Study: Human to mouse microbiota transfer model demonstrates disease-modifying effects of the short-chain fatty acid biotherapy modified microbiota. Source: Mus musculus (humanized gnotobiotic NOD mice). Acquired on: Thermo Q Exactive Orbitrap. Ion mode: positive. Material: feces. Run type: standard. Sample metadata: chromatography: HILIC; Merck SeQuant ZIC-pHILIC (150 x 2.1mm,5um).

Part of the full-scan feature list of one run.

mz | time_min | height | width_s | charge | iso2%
340.4269 | 16.90 | 8.9e4 | 11 | - | -
89.0711 | 16.91 | 4.3e5 | 45 | - | -
215.1757 | 16.91 | 1.0e5 | 63 | - | -
163.1332 | 16.91 | 9.2e4 | 87 | - | -
626.8352 | 16.91 | 9.0e4 | 18 | - | -
203.0532 | 16.93 | 1.1e5 | 24 | - | -
364.0659 | 16.96 | 2.5e5 | 15 | - | -
265.8859 | 16.96 | 1.1e5 | 10 | - | -
88.0757 | 16.98 | 1.9e5 | 86 | - | -
562.7678 | 16.98 | 1.0e5 | 50 | - | -
128.1072 | 16.98 | 9.2e4 | 28 | - | -
227.1393 | 16.99 | 1.3e5 | 35 | - | -
332.1633 | 16.99 | 1.2e5 | 67 | - | -
350.8390 | 17.06 | 9.5e4 | 143 | - | -
340.3305 | 17.07 | 1.9e5 | 5 | - | -
390.8315 | 17.07 | 1.7e5 | 82 | - | -
682.5198 | 17.07 | 1.1e5 | 43 | - | -
122.5474 | 17.07 | 1.1e5 | 17 | - | -
218.8960 | 17.09 | 4.2e5 | 146 | - | -
290.8850 | 17.09 | 2.2e5 | 131 | - | -
340.2038 | 17.09 | 1.7e5 | 18 | - | -
103.9557 | 17.09 | 1.0e5 | 168 | - | -
89.1075 | 17.11 | 2.9e5 | 27 | - | -
100.1123 | 17.11 | 1.9e5 | 72 | - | -
203.9563 | 17.12 | 2.6e5 | 131 | - | -
227.1994 | 17.12 | 1.4e5 | 114 | - | -
340.8048 | 17.12 | 1.3e5 | 12 | - | -
307.2133 | 17.12 | 1.1e5 | 45 | - | -
365.2072 | 17.12 | 9.1e4 | 57 | - | -
340.1918 | 17.14 | 2.0e5 | 31 | 2 | -
340.3395 | 17.14 | 1.4e5 | 8 | - | -
453.2783 | 17.14 | 1.4e5 | 25 | - | -
212.1349 | 17.14 | 1.4e5 | 8 | - | -
542.8561 | 17.16 | 1.3e5 | 31 | - | -
348.2573 | 17.16 | 9.5e4 | 12 | - | -
340.3160 | 17.17 | 1.7e5 | 28 | - | -
212.0619 | 17.17 | 1.6e5 | 16 | - | -
146.9259 | 17.17 | 1.4e5 | 82 | - | -
396.8698 | 17.17 | 1.3e5 | 161 | - | -
450.7883 | 17.17 | 8.9e4 | 128 | - | -
302.8691 | 17.22 | 2.2e5 | 111 | - | -
356.8568 | 17.24 | 1.2e5 | 73 | - | -
89.0711 | 17.27 | 4.1e5 | 8 | - | -
340.3276 | 17.27 | 2.9e5 | 12 | - | -
212.1293 | 17.27 | 2.7e5 | 24 | - | -
136.9501 | 17.30 | 2.8e5 | 146 | - | -
178.9035 | 17.30 | 2.6e5 | 156 | - | -
344.2274 | 17.32 | 9.4e4 | 11 | - | -
340.2942 | 17.36 | 1.8e5 | 4 | - | -
244.2023 | 17.38 | 1.3e5 | 90 | - | -
303.9031 | 17.41 | 1.1e5 | 114 | - | -
89.0711 | 17.43 | 4.0e5 | 12 | - | -
324.8599 | 17.46 | 1.7e5 | 134 | - | -
228.1232 | 17.46 | 9.9e4 | 35 | - | -
480.8211 | 17.46 | 9.6e4 | 94 | - | -
238.1443 | 17.51 | 1.1e5 | 66 | - | -
180.0448 | 17.52 | 1.9e5 | 281 | - | -
212.1233 | 17.52 | 1.6e5 | 28 | - | -
212.0789 | 17.52 | 1.5e5 | 9 | - | -
453.4101 | 17.56 | 1.5e5 | 195 | - | -
340.2036 | 17.57 | 1.7e5 | 12 | - | -
227.1525 | 17.57 | 9.9e4 | 23 | - | -
434.8136 | 17.60 | 1.9e5 | 113 | - | -
646.7435 | 17.62 | 1.0e5 | 58 | - | -
274.9353 | 17.68 | 9.7e4 | 44 | - | -
89.0711 | 17.70 | 3.7e5 | 14 | - | -
244.1912 | 17.70 | 9.4e4 | 112 | - | -
193.0955 | 17.72 | 1.0e5 | 92 | - | -
340.3271 | 17.73 | 2.1e5 | 7 | - | -
212.1291 | 17.73 | 2.0e5 | 13 | - | -
340.1809 | 17.73 | 1.8e5 | 5 | - | -
212.0575 | 17.73 | 1.5e5 | 5 | - | -
212.0680 | 17.73 | 1.3e5 | 18 | - | -
405.1993 | 17.73 | 1.1e5 | 110 | - | -
379.2377 | 17.73 | 9.2e4 | 102 | - | -
226.9369 | 17.76 | 1.0e5 | 118 | - | -
648.8176 | 17.76 | 1.0e5 | 166 | - | -
242.9141 | 17.76 | 9.8e4 | 39 | - | -
562.7675 | 17.76 | 9.5e4 | 28 | - | -
486.8668 | 17.76 | 9.5e4 | 54 | - | -
548.8661 | 17.80 | 1.0e5 | 112 | - | -
340.2942 | 17.81 | 2.4e5 | 72 | - | -
120.9724 | 17.83 | 1.1e5 | 22 | - | -
340.1916 | 17.86 | 1.9e5 | 11 | - | -
340.3406 | 17.86 | 1.3e5 | 11 | - | -
212.1355 | 17.86 | 1.3e5 | 8 | - | -
212.1122 | 17.88 | 2.1e5 | 50 | - | -
368.8424 | 17.88 | 1.8e5 | 119 | - | -
340.7179 | 17.88 | 1.3e5 | 7 | - | -
682.5198 | 17.88 | 9.0e4 | 18 | - | -
362.2416 | 17.88 | 8.9e4 | 21 | - | -
122.5473 | 17.89 | 9.8e4 | 7 | - | -
212.0586 | 17.91 | 1.7e5 | 8 | - | -
304.9377 | 17.91 | 1.7e5 | 104 | - | -
129.1388 | 17.94 | 1.8e5 | 89 | - | -
236.8975 | 17.96 | 2.1e5 | 109 | - | -
540.7798 | 17.96 | 1.4e5 | 45 | - | -
474.8060 | 17.99 | 1.3e5 | 93 | - | -
158.1544 | 18.00 | 4.3e5 | 81 | - | -
200.1650 | 18.00 | 1.1e5 | 50 | - | -
212.1289 | 18.13 | 2.0e5 | 5 | - | -
340.3029 | 18.16 | 3.4e5 | 422 | 2 | -
316.1890 | 18.16 | 1.6e5 | 49 | - | -
201.9845 | 18.18 | 3.7e5 | 16 | - | -
88.0757 | 18.18 | 1.6e5 | 15 | - | -
340.1926 | 18.18 | 1.5e5 | 12 | - | -
212.0628 | 18.18 | 1.1e5 | 7 | - | -
340.7185 | 18.20 | 1.1e5 | 11 | - | -
392.8263 | 18.20 | 1.0e5 | 104 | - | -
102.0915 | 18.23 | 3.0e5 | 350 | - | -
212.1298 | 18.23 | 1.9e5 | 7 | - | -
340.2040 | 18.23 | 1.7e5 | 28 | - | -
212.0681 | 18.23 | 1.4e5 | 16 | - | -
100.1123 | 18.32 | 2.0e5 | 177 | - | -
302.8994 | 18.37 | 9.2e4 | 19 | - | -
326.8520 | 18.40 | 1.2e5 | 20 | - | -
470.7823 | 18.45 | 1.1e5 | 19 | - | -
476.7975 | 18.47 | 1.4e5 | 7 | - | -
376.8493 | 18.47 | 1.1e5 | 25 | - | -
340.1923 | 18.49 | 2.1e5 | 9 | - | -
438.8499 | 18.49 | 8.9e4 | 10 | - | -
286.8596 | 18.50 | 1.8e5 | 19 | - | -
410.8252 | 18.50 | 1.4e5 | 24 | - | -
212.1350 | 18.50 | 1.3e5 | 9 | - | -
370.8324 | 18.50 | 1.2e5 | 18 | - | -
227.1390 | 18.50 | 1.0e5 | 20 | - | -
340.3394 | 18.52 | 1.6e5 | 14 | - | -
340.8048 | 18.52 | 1.2e5 | 12 | - | -
304.8604 | 18.55 | 4.7e5 | 27 | - | -
702.4960 | 18.57 | 9.0e4 | 25 | - | -
446.7917 | 18.58 | 1.2e5 | 16 | - | -
198.8967 | 18.60 | 3.5e5 | 188 | - | -
340.3270 | 18.60 | 1.4e5 | 8 | - | -
148.0396 | 18.60 | 1.3e5 | 23 | - | -
412.8180 | 18.60 | 1.1e5 | 14 | - | -
512.7660 | 18.60 | 1.1e5 | 12 | - | -
216.9072 | 18.60 | 9.1e4 | 55 | - | -
183.1022 | 18.60 | 8.9e4 | 137 | - | -
322.8258 | 18.61 | 1.7e5 | 29 | - | -
380.8201 | 18.61 | 1.5e5 | 58 | - | -
180.8949 | 18.63 | 3.1e5 | 82 | - | -
340.1818 | 18.63 | 1.5e5 | 10 | - | -
426.8017 | 18.65 | 2.4e5 | 31 | - | -
300.8450 | 18.65 | 1.2e5 | 36 | - | -
332.2583 | 18.65 | 1.0e5 | 17 | - | -
546.7503 | 18.65 | 1.0e5 | 7 | - | -
88.0757 | 18.66 | 1.7e5 | 105 | - | -
158.9130 | 18.68 | 1.7e5 | 31 | - | -
638.7027 | 18.68 | 1.0e5 | 13 | - | -
212.0744 | 18.69 | 2.4e5 | 121 | - | -
540.7371 | 18.69 | 1.9e5 | 22 | - | -
518.7545 | 18.69 | 1.8e5 | 25 | - | -
453.2781 | 18.69 | 1.4e5 | 87 | - | -
524.7686 | 18.69 | 1.4e5 | 25 | - | -
371.8650 | 18.69 | 1.1e5 | 13 | - | -
284.8700 | 18.71 | 6.2e5 | 55 | - | -
257.9329 | 18.71 | 3.2e5 | 21 | - | -
240.9062 | 18.71 | 1.7e5 | 19 | - | -
497.8323 | 18.71 | 1.1e5 | 21 | - | -
144.9343 | 18.71 | 1.0e5 | 33 | - | -
404.8209 | 18.73 | 3.0e5 | 30 | - | -
239.9229 | 18.73 | 2.9e5 | 101 | - | -
212.1122 | 18.73 | 2.1e5 | 40 | - | -
264.8837 | 18.73 | 1.6e5 | 7 | - | -
300.8335 | 18.73 | 9.9e4 | 33 | - | -
660.6852 | 18.73 | 9.9e4 | 21 | - | -
417.8478 | 18.73 | 9.8e4 | 27 | - | -
285.2415 | 18.74 | 4.8e5 | 301 | - | -
319.8799 | 18.74 | 2.6e5 | 32 | - | -
398.8041 | 18.74 | 2.4e5 | 26 | - | -
260.0018 | 18.74 | 2.3e5 | 33 | - | -
100.0758 | 18.74 | 1.4e5 | 116 | - | -
166.9166 | 18.74 | 9.9e4 | 61 | - | -
382.8378 | 18.76 | 4.9e5 | 25 | - | -
340.2942 | 18.76 | 2.3e5 | 10 | - | -
502.7871 | 18.76 | 1.9e5 | 22 | - | -
252.9777 | 18.76 | 1.6e5 | 16 | - | -
562.7175 | 18.76 | 1.5e5 | 27 | - | -
376.8208 | 18.76 | 1.3e5 | 26 | - | -
120.0658 | 18.76 | 1.0e5 | 15 | - | -
617.7822 | 18.76 | 9.0e4 | 16 | - | -
218.9752 | 18.77 | 5.1e5 | 35 | - | -
297.8981 | 18.77 | 2.2e5 | 29 | - | -
133.0280 | 18.77 | 1.1e5 | 23 | - | -
318.8453 | 18.77 | 1.0e5 | 59 | - | -
285.7430 | 18.79 | 2.1e5 | 143 | - | -
377.8820 | 18.79 | 1.5e5 | 17 | - | -
236.9859 | 18.80 | 1.7e5 | 34 | - | -
183.9657 | 18.80 | 1.2e5 | 27 | - | -
452.3584 | 18.80 | 1.1e5 | 208 | - | -
340.3385 | 18.82 | 2.8e5 | 5 | - | -
212.1341 | 18.82 | 2.6e5 | 6 | - | -
292.9423 | 18.82 | 1.7e5 | 17 | - | -
340.2038 | 18.82 | 1.6e5 | 33 | - | -
584.6998 | 18.82 | 1.4e5 | 15 | - | -
622.7362 | 18.82 | 1.2e5 | 21 | - | -
704.6478 | 18.82 | 1.1e5 | 20 | - | -
227.1389 | 18.82 | 1.0e5 | 9 | - | -
240.1322 | 18.82 | 9.1e4 | 168 | - | -
420.7842 | 18.84 | 2.3e5 | 30 | - | -
212.0682 | 18.84 | 1.2e5 | 9 | - | -
436.7607 | 18.84 | 9.9e4 | 31 | - | -
177.9486 | 18.85 | 1.1e5 | 25 | - | -
304.2486 | 18.85 | 8.9e4 | 64 | - | -
278.8633 | 18.87 | 2.3e5 | 28 | - | -
442.7675 | 18.87 | 1.9e5 | 32 | - | -
240.9571 | 18.88 | 2.8e5 | 49 | - | -
448.7846 | 18.88 | 1.4e5 | 38 | - | -
482.7589 | 18.88 | 1.2e5 | 29 | - | -
682.6674 | 18.88 | 1.1e5 | 18 | - | -
199.9307 | 18.90 | 2.3e5 | 64 | - | -
348.2575 | 18.90 | 1.1e5 | 21 | - | -
726.6317 | 18.90 | 9.1e4 | 28 | - | -
340.8276 | 18.92 | 4.0e5 | 33 | - | -
212.1294 | 18.92 | 2.2e5 | 13 | - | -
341.8617 | 18.93 | 2.0e5 | 36 | - | -
172.1701 | 18.93 | 1.0e5 | 42 | - | -
217.9411 | 18.96 | 1.8e5 | 38 | - | -
306.8518 | 18.98 | 4.1e5 | 45 | - | -
264.8682 | 18.98 | 1.3e5 | 91 | - | -
356.8015 | 19.00 | 1.0e5 | 46 | - | -
270.8853 | 19.01 | 4.9e5 | 132 | - | -
346.8443 | 19.01 | 2.1e5 | 51 | - | -
203.1073 | 19.01 | 1.5e5 | 149 | - | -
548.7341 | 19.01 | 1.4e5 | 41 | - | -
428.7928 | 19.04 | 9.1e4 | 19 | - | -
238.8889 | 19.08 | 4.1e5 | 190 | - | -
310.8772 | 19.08 | 2.8e5 | 87 | - | -
362.8184 | 19.08 | 1.2e5 | 42 | - | -
212.1228 | 19.11 | 1.2e5 | 12 | - | -
446.7920 | 19.12 | 1.1e5 | 48 | - | -
254.8627 | 19.14 | 1.0e5 | 70 | - | -
340.8048 | 19.16 | 1.3e5 | 16 | - | -
344.8534 | 19.20 | 1.9e5 | 141 | - | -
227.1993 | 19.20 | 1.4e5 | 76 | - | -
438.8501 | 19.24 | 9.6e4 | 25 | - | -
220.8873 | 19.25 | 2.7e5 | 88 | - | -
512.7662 | 19.25 | 1.3e5 | 50 | - | -
149.1176 | 19.25 | 1.1e5 | 16 | - | -
340.3296 | 19.30 | 2.3e5 | 19 | - | -
360.1817 | 19.30 | 9.6e4 | 40 | - | -
490.7827 | 19.30 | 9.6e4 | 39 | - | -
180.1031 | 19.30 | 9.4e4 | 13 | - | -
370.8324 | 19.35 | 1.4e5 | 65 | - | -
326.8520 | 19.35 | 1.3e5 | 66 | - | -
213.1782 | 19.35 | 1.3e5 | 16 | - | -
224.1011 | 19.37 | 9.0e4 | 51 | - | -
340.2942 | 19.40 | 2.3e5 | 30 | - | -
250.8923 | 19.40 | 1.5e5 | 63 | - | -
274.9105 | 19.41 | 2.1e5 | 123 | - | -
199.1286 | 19.45 | 1.0e5 | 12 | - | -
410.8252 | 19.49 | 1.9e5 | 116 | - | -
413.7917 | 19.49 | 1.5e5 | 12 | - | -
122.5473 | 19.49 | 9.9e4 | 31 | - | -
332.2581 | 19.51 | 9.9e4 | 73 | - | -
405.1990 | 19.51 | 9.7e4 | 82 | - | -
340.8046 | 19.53 | 1.3e5 | 9 | - | -
89.0711 | 19.54 | 4.3e5 | 94 | - | -
85.0640 | 19.56 | 1.6e5 | 448 | - | -
318.9002 | 19.57 | 1.6e5 | 96 | - | -
212.1284 | 19.59 | 9.4e4 | 5 | - | -
89.0711 | 19.61 | 4.0e5 | 8 | - | -
340.3153 | 19.61 | 2.0e5 | 21 | - | -
212.1231 | 19.61 | 1.3e5 | 6 | - | -
372.2501 | 19.62 | 1.5e5 | 89 | - | -
302.5657 | 19.64 | 1.4e5 | 15 | - | -
274.9335 | 19.64 | 9.3e4 | 173 | - | -
199.1285 | 19.64 | 9.1e4 | 12 | - | -
340.3408 | 19.65 | 2.3e5 | 20 | - | -
212.1354 | 19.65 | 1.6e5 | 23 | - | -
376.8491 | 19.65 | 1.3e5 | 83 | - | -
340.1915 | 19.67 | 2.5e5 | 28 | - | -
296.9185 | 19.67 | 1.7e5 | 131 | - | -
227.1389 | 19.67 | 1.1e5 | 56 | - | -
299.7129 | 19.67 | 9.8e4 | 69 | - | -
184.9206 | 19.69 | 1.6e5 | 119 | - | -
300.7064 | 19.72 | 1.8e5 | 42 | 2 | -
340.8818 | 19.72 | 1.0e5 | 76 | - | -
340.2038 | 19.73 | 1.8e5 | 16 | - | -
352.8764 | 19.73 | 1.3e5 | 202 | - | -
262.1444 | 19.75 | 9.9e4 | 19 | - | -
476.7977 | 19.77 | 1.4e5 | 119 | - | -
340.2166 | 19.78 | 3.8e5 | 389 | - | -
362.2417 | 19.78 | 1.3e5 | 16 | - | -
320.8345 | 19.80 | 1.3e5 | 89 | - | -
212.0788 | 19.81 | 1.7e5 | 6 | - | -
89.0710 | 19.85 | 5.2e5 | 14 | - | -
492.7726 | 19.85 | 1.0e5 | 50 | - | -
193.0956 | 19.86 | 9.6e4 | 65 | - | -
89.1075 | 19.88 | 3.7e5 | 67 | - | -
413.2884 | 19.88 | 2.7e5 | 126 | - | -
340.3160 | 19.89 | 2.2e5 | 41 | - | -
380.9011 | 19.89 | 9.7e4 | 60 | - | -
234.9182 | 19.91 | 5.1e5 | 127 | - | -
115.1232 | 19.91 | 2.7e5 | 71 | - | -
349.7671 | 19.91 | 2.6e5 | 88 | - | -
212.0561 | 19.91 | 1.5e5 | 14 | - | -
96.9574 | 19.93 | 5.0e5 | 69 | - | -
340.1784 | 19.93 | 1.2e5 | 14 | - | -
526.8828 | 19.94 | 1.1e5 | 37 | - | -
307.2130 | 19.96 | 1.3e5 | 10 | - | -
277.7312 | 19.96 | 1.1e5 | 97 | - | -
462.3504 | 19.99 | 1.6e5 | 22 | 2 | -
340.3391 | 19.99 | 1.3e5 | 10 | - | -
168.9465 | 20.01 | 5.6e5 | 175 | - | -
453.2783 | 20.01 | 1.5e5 | 43 | - | -
239.1494 | 20.01 | 9.2e4 | 101 | - | -
440.8296 | 20.02 | 1.0e5 | 27 | - | -
340.2044 | 20.04 | 1.5e5 | 12 | - | -
340.1918 | 20.06 | 2.2e5 | 10 | 2 | -
212.1233 | 20.06 | 1.8e5 | 29 | - | -
212.0621 | 20.06 | 1.7e5 | 10 | - | -
89.0711 | 20.07 | 5.5e5 | 12 | - | -
340.2943 | 20.07 | 2.4e5 | 49 | - | -
212.1122 | 20.07 | 1.9e5 | 77 | - | -
343.3071 | 20.10 | 2.1e5 | 80 | - | -
227.1993 | 20.12 | 1.0e5 | 28 | - | -
187.1446 | 20.12 | 9.3e4 | 9 | - | -
308.8863 | 20.15 | 3.3e5 | 294 | - | -
235.1180 | 20.15 | 1.4e5 | 46 | - | -
89.0710 | 20.17 | 5.6e5 | 5 | - | -
355.2234 | 20.17 | 1.5e5 | 105 | - | -
88.0757 | 20.20 | 1.4e5 | 9 | - | -
418.8482 | 20.20 | 1.0e5 | 32 | - | -
124.0403 | 20.20 | 9.3e4 | 108 | - | -
340.2263 | 20.23 | 2.9e5 | 187 | - | -
212.0623 | 20.23 | 1.8e5 | 10 | - | -
340.1914 | 20.26 | 2.2e5 | 10 | 2 | -
334.8657 | 20.26 | 1.6e5 | 94 | - | -
302.8994 | 20.26 | 9.1e4 | 33 | - | -
212.0789 | 20.28 | 2.2e5 | 11 | - | -
340.8051 | 20.28 | 1.3e5 | 9 | - | -
404.8095 | 20.28 | 9.9e4 | 42 | - | -
203.9562 | 20.38 | 2.2e5 | 197 | - | -
395.2160 | 20.42 | 3.0e5 | 191 | - | -
332.2579 | 20.42 | 1.2e5 | 12 | - | -
183.1022 | 20.42 | 1.1e5 | 62 | - | -
340.1787 | 20.44 | 1.1e5 | 12 | - | -
114.0552 | 20.44 | 1.0e5 | 77 | - | -
374.8580 | 20.46 | 2.3e5 | 136 | - | -
158.1655 | 20.46 | 1.1e5 | 16 | - | -
174.1129 | 20.49 | 1.3e5 | 59 | - | -
239.1065 | 20.52 | 2.2e5 | 178 | - | -
454.8150 | 20.52 | 1.0e5 | 65 | - | -
453.2784 | 20.54 | 1.4e5 | 9 | - | -
212.1122 | 20.55 | 1.5e5 | 11 | - | -
218.8959 | 20.57 | 2.5e5 | 287 | - | -
212.1294 | 20.57 | 1.9e5 | 24 | - | -
340.2041 | 20.57 | 1.7e5 | 64 | - | -
212.0682 | 20.57 | 1.7e5 | 32 | - | -
474.8059 | 20.58 | 1.7e5 | 36 | - | -
146.0815 | 20.60 | 1.1e5 | 57 | - | -
359.2350 | 20.62 | 1.7e5 | 90 | - | -
338.8362 | 20.62 | 1.3e5 | 63 | - | -
412.8287 | 20.62 | 9.3e4 | 33 | - | -
526.8826 | 20.62 | 8.9e4 | 8 | - | -
104.1138 | 20.63 | 2.4e5 | 12 | - | -
352.2533 | 20.65 | 1.8e5 | 55 | - | -
324.8601 | 20.65 | 9.8e4 | 95 | - | -
414.8508 | 20.66 | 1.1e5 | 73 | - | -
212.1349 | 20.66 | 1.1e5 | 9 | - | -
702.4965 | 20.70 | 1.2e5 | 62 | - | -
186.9447 | 20.71 | 1.3e5 | 76 | - | -
104.0999 | 20.73 | 2.3e5 | 21 | - | -
120.9725 | 20.73 | 9.5e4 | 150 | - | -
104.1347 | 20.73 | 9.0e4 | 14 | - | -
340.8285 | 20.74 | 1.2e5 | 29 | - | -
104.1144 | 20.76 | 2.9e5 | 15 | - | -
104.0945 | 20.76 | 2.2e5 | 9 | - | -
340.1889 | 20.76 | 1.6e5 | 7 | - | -
105.1044 | 20.76 | 1.2e5 | 17 | - | -
227.1993 | 20.76 | 9.8e4 | 92 | - | -
510.7711 | 20.76 | 9.0e4 | 60 | - | -
104.1213 | 20.78 | 1.1e5 | 4 | - | -
132.0659 | 20.78 | 9.9e4 | 35 | - | -
175.1446 | 20.79 | 2.9e5 | 44 | - | -
362.7422 | 20.79 | 1.1e5 | 14 | - | -
104.1161 | 20.81 | 1.8e5 | 13 | - | -
125.0381 | 20.81 | 1.0e5 | 151 | - | -
404.8093 | 20.82 | 1.1e5 | 72 | - | -
422.8192 | 20.82 | 1.0e5 | 23 | - | -
198.1214 | 20.82 | 9.3e4 | 37 | - | -
203.1706 | 20.84 | 3.4e5 | 16 | - | -
158.0969 | 20.84 | 1.1e5 | 15 | - | -
113.0712 | 20.84 | 1.0e5 | 48 | - | -
252.9286 | 20.84 | 9.2e4 | 34 | - | -
340.7186 | 20.86 | 1.1e5 | 12 | - | -
452.3593 | 20.86 | 1.1e5 | 24 | - | -
122.0065 | 20.86 | 1.0e5 | 76 | - | -
101.1076 | 20.87 | 1.2e5 | 11 | - | -
702.4958 | 20.87 | 1.0e5 | 24 | - | -
570.7280 | 20.89 | 9.6e4 | 16 | - | -
203.1192 | 20.90 | 2.8e5 | 8 | - | -
88.0757 | 20.90 | 1.7e5 | 18 | - | -
212.0612 | 20.90 | 1.6e5 | 5 | - | -
122.5474 | 20.90 | 1.3e5 | 13 | - | -
203.1767 | 20.92 | 1.9e5 | 9 | - | -
158.1293 | 20.92 | 1.7e5 | 16 | - | -
247.1404 | 20.92 | 1.3e5 | 11 | - | -
368.8414 | 20.95 | 2.7e5 | 139 | - | -
